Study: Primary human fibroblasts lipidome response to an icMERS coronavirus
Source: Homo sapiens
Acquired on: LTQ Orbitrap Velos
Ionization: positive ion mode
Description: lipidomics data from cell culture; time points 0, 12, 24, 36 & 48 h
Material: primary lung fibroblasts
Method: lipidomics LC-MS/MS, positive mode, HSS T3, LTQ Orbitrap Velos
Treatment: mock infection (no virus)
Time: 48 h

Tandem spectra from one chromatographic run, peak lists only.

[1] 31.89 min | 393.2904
71.0643 16
72.0663 9
113.0628 30
114.0669 15
115.0862 6
148.9271 85
149.8997 72
150.9041 53
167.0260 18
167.9411 16
169.0247 16
262.1072 12
263.1721 10
279.1626 17
280.0981 78
281.0841 100
335.4155 22
351.4066 5
357.3982 6
375.3145 42
376.2616 28

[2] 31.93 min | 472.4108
164.8976 15
216.0772 7
252.1356 9
329.2771 9
330.3990 7
332.3688 12
345.2156 53
346.2187 100
369.3550 9
387.3803 19
391.3875 10
399.2744 11
409.4074 18
412.2871 18
413.3612 10
414.3229 30
416.3942 8
417.3084 42
426.4984 8
427.3768 20
454.3239 63
455.4391 75

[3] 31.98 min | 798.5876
95.8759 5
164.9203 26
184.0733 100
194.9402 6
207.9959 11
234.8116 6
395.2631 6
426.6757 5
478.0946 6
487.3928 5
579.9708 6
581.8133 5
633.2125 5
739.5616 7

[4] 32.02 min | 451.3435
123.0934 4
133.0724 5
165.1917 4
167.2169 4
257.2471 5
265.2980 4
303.0967 4
339.2888 4
377.4460 5
391.4398 12
392.3504 16
393.3873 9
406.4409 6
408.3629 5
410.2751 8
433.4650 100
434.4715 12
442.2262 5

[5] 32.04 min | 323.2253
95.0853 1
97.1012 1
109.1007 1
123.1165 1
323.2257 100

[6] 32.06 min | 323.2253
81.0623 45
111.1506 72
123.1199 94
125.1608 49
127.1297 33
137.1116 56
139.0736 49
151.1509 50
155.0739 56
165.1608 46
179.1571 100
193.0490 34
195.1515 39
199.1819 42
221.1958 77
235.1124 61
239.2619 51
249.2589 45
261.1963 34
263.3076 98
278.2656 37
281.3135 74

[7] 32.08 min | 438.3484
383.2146 5
392.3188 23
393.2751 100
420.3885 13
421.3868 15

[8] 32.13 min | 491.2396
207.9763 4
208.9844 5
223.9783 9
224.9788 100
487.2074 9
489.2233 37
491.2392 59

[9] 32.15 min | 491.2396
184.9955 11
207.0002 8
237.2197 9
285.3133 9
371.2147 7
375.8242 11
387.1718 8
391.4117 9
417.3651 13
431.3270 45
433.3212 25
435.2296 12
445.2446 11
446.3904 18
447.4483 9
456.4095 20
459.3408 10
473.4213 100
474.4073 41
485.1827 10
488.2422 8
489.4068 37

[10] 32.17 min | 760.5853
184.0017 100
575.6338 6
675.4832 4
742.7799 12
743.5743 10

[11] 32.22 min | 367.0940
95.0851 42
97.1007 92
109.1007 100
111.1164 60
122.8353 36
123.1166 69
198.1845 41
200.8403 32
201.0087 35
282.2796 44
302.1917 37
338.3568 32
339.2320 62
349.2157 58
349.3476 82

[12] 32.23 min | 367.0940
123.0665 4
268.2586 6
279.1580 5
283.2159 5
293.3345 4
297.3388 7
307.2702 12
308.3749 10
309.0181 100
311.1861 8
321.3472 6
331.4098 15
340.1813 32
348.2634 4
349.2864 69

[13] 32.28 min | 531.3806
292.2023 31
293.2059 7
307.1093 6
363.1656 27
419.1982 100
475.2604 29
512.4221 11
513.4232 5
516.3994 5

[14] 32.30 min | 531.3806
419.2428 12
475.3299 100
513.5131 9

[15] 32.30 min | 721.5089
107.9670 4
144.0244 4
184.0735 100
185.0776 5
329.2426 34
330.2457 19
414.2690 5
415.2736 5

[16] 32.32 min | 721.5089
184.0477 58
329.2814 7
330.2595 15
379.2582 6
413.3600 15
414.3789 33
415.2978 40
436.6765 8
437.3609 15
495.4827 6
529.5319 6
533.4930 9
597.6792 9
623.6690 7
629.6917 6
635.9438 16
636.6333 100
658.5912 6
661.5700 6
663.4277 10
703.4254 24
704.4083 6

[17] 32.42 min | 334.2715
113.1238 19
125.0917 23
132.0833 23
135.0273 17
137.1071 32
149.0778 19
183.1622 28
193.9811 27
202.2191 45
208.9967 35
215.1327 20
220.1391 21
231.1925 17
243.1504 21
251.2282 19
264.2267 20
273.2681 43
275.2172 28
288.3065 100
292.2122 32
299.1034 47
318.0159 21

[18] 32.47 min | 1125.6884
274.1840 26
489.3121 31
491.2590 29
492.4570 84
571.5447 34
654.5914 41
771.7109 65
809.7003 31
818.3959 40
819.6392 100
841.3938 59
856.1098 68
858.3663 27
862.7817 42
982.9670 45
984.0958 76
994.2202 25
1014.8482 27
1068.1396 47
1078.5107 26
1107.4991 100
1117.0964 46

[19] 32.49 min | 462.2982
120.9820 14
137.0009 28
138.9928 29
148.9884 6
162.0089 100
163.0041 46
178.0275 71
179.0354 57

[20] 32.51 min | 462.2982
120.8944 5
136.9126 22
161.9368 40
177.9233 100
178.9458 18
444.4025 7
445.1986 15

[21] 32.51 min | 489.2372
222.9768 82
224.9792 6
369.1831 5
485.2049 7
487.2202 52
489.2360 100

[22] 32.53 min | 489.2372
151.1542 8
205.1264 14
263.2313 8
369.2168 8
371.1555 10
377.2502 15
401.2643 8
415.2677 13
429.4156 17
431.3880 29
433.3972 20
441.3051 14
443.4664 10
445.4398 8
447.4443 16
458.4054 23
470.7022 15
471.5341 85
472.4229 100
481.0349 34
486.3787 14
487.3747 15

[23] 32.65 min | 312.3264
81.0164 8
181.1158 8
198.1403 5
200.2550 16
203.1553 6
207.2510 8
214.2157 9
234.2607 7
242.2407 6
252.1429 9
253.2787 12
254.2344 8
255.3186 7
256.2320 18
257.2254 38
266.3343 18
267.2299 64
270.2821 16
276.3234 21
277.2286 5
294.3526 100
295.3081 32

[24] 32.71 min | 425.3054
233.1975 5
267.1368 10
281.2903 4
301.3086 6
313.2391 14
323.3142 10
341.2808 31
365.3062 7
367.3376 4
369.2711 100
407.3358 41
408.3613 23

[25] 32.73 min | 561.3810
184.1123 11
339.2622 16
435.3441 12
439.2379 25
441.5360 21
464.0537 22
473.4735 15
487.4404 15
489.2909 17
498.1198 10
500.1755 13
501.4698 29
503.4172 31
515.6696 13
516.4888 44
517.3794 25
519.1953 19
525.2178 20
542.7343 16
543.5399 100
544.4568 30
553.7479 17

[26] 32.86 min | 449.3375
229.1337 4
291.1403 5
361.3946 4
389.4720 16
390.3843 4
391.3252 10
393.4026 7
403.4683 11
404.3893 8
407.3575 5
413.4312 6
420.0387 6
421.4659 4
431.5056 100
432.4383 11

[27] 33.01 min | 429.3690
137.0182 6
149.1710 8
174.1998 13
208.9542 15
297.3329 33
309.3236 7
311.3839 22
313.3623 7
318.9641 94
341.1971 100
342.2236 25
359.1444 28
369.3453 13
370.4229 13
371.2856 26
373.3498 10
383.4726 8
385.0479 10
386.3111 11
393.3506 9
402.1042 17
412.4730 27

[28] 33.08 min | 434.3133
123.0707 14
223.9940 20
319.2617 18
320.9984 87
321.8124 43
323.0323 95
324.9515 18
335.3347 17
360.4167 22
361.2094 14
362.3731 19
363.4502 18
373.7159 33
374.3911 40
376.2095 75
383.2946 23
389.3544 38
390.2489 15
399.2874 25
416.4461 62
417.3267 100
425.3899 49

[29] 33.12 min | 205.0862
95.0431 29
147.1767 23
163.0945 58
164.0088 61
177.1606 26
182.0403 6
187.2339 30
188.0403 100

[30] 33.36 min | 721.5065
184.0456 100
186.2159 14
467.7191 22
495.5679 24
508.1021 40
547.5559 13
563.5704 12
597.6520 21
620.2923 13
633.9161 20
636.3453 26
660.2011 26
661.3758 12
663.2856 17
664.4594 14
675.6024 38
677.6829 31
685.6366 12
689.4117 13
703.6747 57
704.6609 18
705.6336 19
